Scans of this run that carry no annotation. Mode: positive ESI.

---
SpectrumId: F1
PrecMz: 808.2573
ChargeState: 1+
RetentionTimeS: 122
mass: [193.0819, 210.0694, 246.0722, 305.1091, 325.1128, 327.1274, 351.0763, 353.1069, 354.1096, 402.1261, 438.1467, 468.1335, 772.2319, 773.2187, 790.2464, 791.2485]
RelativeIntensity: [4, 6, 4, 5, 4, 18, 5, 100, 10, 7, 7, 15, 5, 5, 89, 24]

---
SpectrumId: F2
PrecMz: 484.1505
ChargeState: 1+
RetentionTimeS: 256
mass: [144.0657, 239.0482, 257.0591, 370.1556, 373.2086, 376.1446, 378.1601, 384.1720, 394.1554, 395.1586, 396.1709, 412.1659, 413.1690, 422.1522, 424.1298, 435.1825, 442.1401, 466.1402]
RelativeIntensity: [6, 14, 4, 7, 5, 5, 9, 8, 100, 16, 14, 80, 16, 11, 5, 6, 5, 6]

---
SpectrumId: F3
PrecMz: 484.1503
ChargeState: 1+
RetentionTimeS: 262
mass: [144.0656, 239.0476, 257.0588, 370.1553, 376.1443, 378.1600, 384.1714, 394.1553, 395.1588, 396.1708, 412.1658, 413.1690, 422.1490, 440.1630, 442.1404, 466.1402]
RelativeIntensity: [5, 14, 4, 10, 6, 12, 7, 100, 12, 18, 75, 6, 12, 6, 6, 7]

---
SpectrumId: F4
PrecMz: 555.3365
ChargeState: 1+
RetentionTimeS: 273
mass: [281.2202, 297.1060, 323.2309, 365.2415, 395.2160, 436.2129, 437.2261, 438.2294, 555.3368]
RelativeIntensity: [18, 30, 6, 8, 6, 4, 100, 13, 50]

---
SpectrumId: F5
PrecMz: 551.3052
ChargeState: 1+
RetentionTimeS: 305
mass: [279.2045, 295.0902, 321.2154, 363.2258, 393.1998, 417.1999, 435.2105, 436.2139, 551.3056]
RelativeIntensity: [37, 20, 7, 13, 6, 7, 100, 11, 35]

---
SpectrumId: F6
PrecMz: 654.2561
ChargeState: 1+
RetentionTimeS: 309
mass: [239.0479, 241.0632, 267.0789, 282.0664, 283.0742, 293.0580, 300.0766, 309.0537, 313.1573, 326.0561, 337.0483, 352.0963, 370.1545, 378.1606, 379.1669, 394.1552, 395.1612, 396.1709, 405.1479, 412.1659, 420.1349, 421.1401, 422.1512, 438.1450, 466.1394, 467.1439, 479.1598, 531.2617, 538.2818, 546.2499, 547.2532, 548.2659, 564.2611, 565.2641, 592.2544, 654.2554]
RelativeIntensity: [11, 6, 6, 23, 32, 6, 11, 26, 6, 8, 8, 6, 6, 27, 9, 55, 10, 18, 19, 30, 62, 12, 16, 21, 26, 6, 10, 8, 8, 27, 7, 6, 100, 16, 7, 6]

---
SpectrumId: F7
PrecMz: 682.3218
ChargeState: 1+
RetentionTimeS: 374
mass: [123.0804, 337.1212, 351.1366, 354.1243, 365.1530, 368.1395, 369.1470, 380.1393, 391.1320, 394.1555, 526.3179, 527.3214, 552.2952, 568.3290, 569.3298, 602.3128, 603.3210, 610.3397, 611.3408, 620.3234, 621.3255, 636.3181, 637.3229, 638.3334, 646.3038, 647.3055, 664.3132, 665.3186, 682.3236]
RelativeIntensity: [4, 5, 6, 6, 6, 9, 5, 13, 4, 11, 100, 22, 5, 24, 5, 5, 5, 21, 6, 20, 6, 30, 8, 5, 15, 5, 60, 12, 32]

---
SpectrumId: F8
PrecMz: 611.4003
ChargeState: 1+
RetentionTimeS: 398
mass: [123.0805, 125.0961, 203.0815, 209.1649, 221.0923, 239.1030, 304.1664, 322.1764, 323.1818, 339.2024, 340.1868, 357.2135, 375.2238, 455.2862, 469.3010, 473.2970, 481.3022, 485.2969, 487.3130, 495.3177, 499.3129, 500.3162, 513.3284, 514.3318, 611.4023]
RelativeIntensity: [5, 7, 5, 7, 6, 6, 9, 32, 4, 7, 27, 10, 8, 5, 6, 7, 6, 11, 8, 7, 100, 20, 59, 12, 51]

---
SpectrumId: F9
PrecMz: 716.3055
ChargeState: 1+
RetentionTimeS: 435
mass: [261.1575, 289.1887, 290.0327, 348.1108, 364.1057, 372.1104, 373.1187, 374.1232, 388.1053, 389.1131, 391.1296, 392.1371, 401.1501, 402.1519, 406.1157, 407.1232, 416.1370, 417.1443, 418.1497, 419.1605, 434.1475, 435.1545, 527.1913, 538.3174, 580.3282, 581.3311, 597.2720, 636.2946, 637.3020, 638.3048, 644.3210, 654.3050, 655.3094, 670.3000, 698.2954, 716.3057]
RelativeIntensity: [8, 10, 2, 2, 3, 2, 13, 2, 14, 11, 2, 3, 12, 1, 6, 4, 12, 11, 1, 2, 5, 3, 2, 2, 16, 3, 3, 2, 10, 2, 6, 36, 11, 3, 4, 100]

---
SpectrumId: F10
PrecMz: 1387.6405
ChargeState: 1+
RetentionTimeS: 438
mass: [366.1241, 380.1393, 538.3176, 539.3208, 580.3286, 622.3389, 623.3413, 632.3240, 648.3181, 649.3202, 658.3035, 676.3132, 677.3157, 692.3283, 694.3241, 695.3265]
RelativeIntensity: [4, 6, 58, 4, 20, 38, 5, 15, 29, 4, 10, 68, 8, 4, 100, 13]

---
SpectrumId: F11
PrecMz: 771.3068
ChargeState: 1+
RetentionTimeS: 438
mass: [123.0415, 228.9870, 229.9710, 257.2224, 357.0702, 357.0870, 358.0881, 359.0873, 360.0893, 383.1016, 384.1034, 385.1023, 386.1053, 387.1030, 450.0776, 451.0758, 468.0887, 469.0881, 470.0909, 477.0925, 493.1032, 494.1034, 495.1028, 496.1063, 497.1042, 549.1713, 575.1885, 707.2929, 724.3035, 725.3011, 735.2852]
RelativeIntensity: [5, 5, 7, 4, 6, 6, 24, 88, 5, 7, 31, 100, 9, 9, 4, 7, 29, 96, 10, 4, 6, 26, 95, 17, 13, 4, 5, 5, 4, 23, 7]

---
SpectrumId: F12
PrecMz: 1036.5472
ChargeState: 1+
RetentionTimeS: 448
mass: [382.1552, 394.1559, 552.3318, 553.3366, 554.3493, 555.3522, 596.3605, 636.3538, 637.3558, 638.3704, 639.3710, 648.3555, 662.3315, 664.3495, 665.3516, 674.3331, 690.3307, 691.3318, 692.3442, 693.3488, 708.3397, 709.3419, 710.3547, 711.3585, 730.3223, 731.3244, 732.3349, 733.3425]
RelativeIntensity: [5, 10, 10, 14, 53, 7, 18, 9, 9, 42, 5, 18, 5, 25, 5, 9, 10, 16, 71, 14, 13, 29, 100, 21, 7, 4, 7, 4]

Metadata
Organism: Pedobacter sp. CF074
Mass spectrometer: Q Exactive
Study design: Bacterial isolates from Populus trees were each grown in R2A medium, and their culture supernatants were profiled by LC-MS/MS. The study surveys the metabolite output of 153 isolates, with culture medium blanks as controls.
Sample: method: C18 reverse phase, positive mode, Q Exactive; extract: methanol-water (1:1); strain: Pedobacter sp. CF074; medium: R2A; material: culture supernatant
Dataset: Populus trees 153 microbial isolates
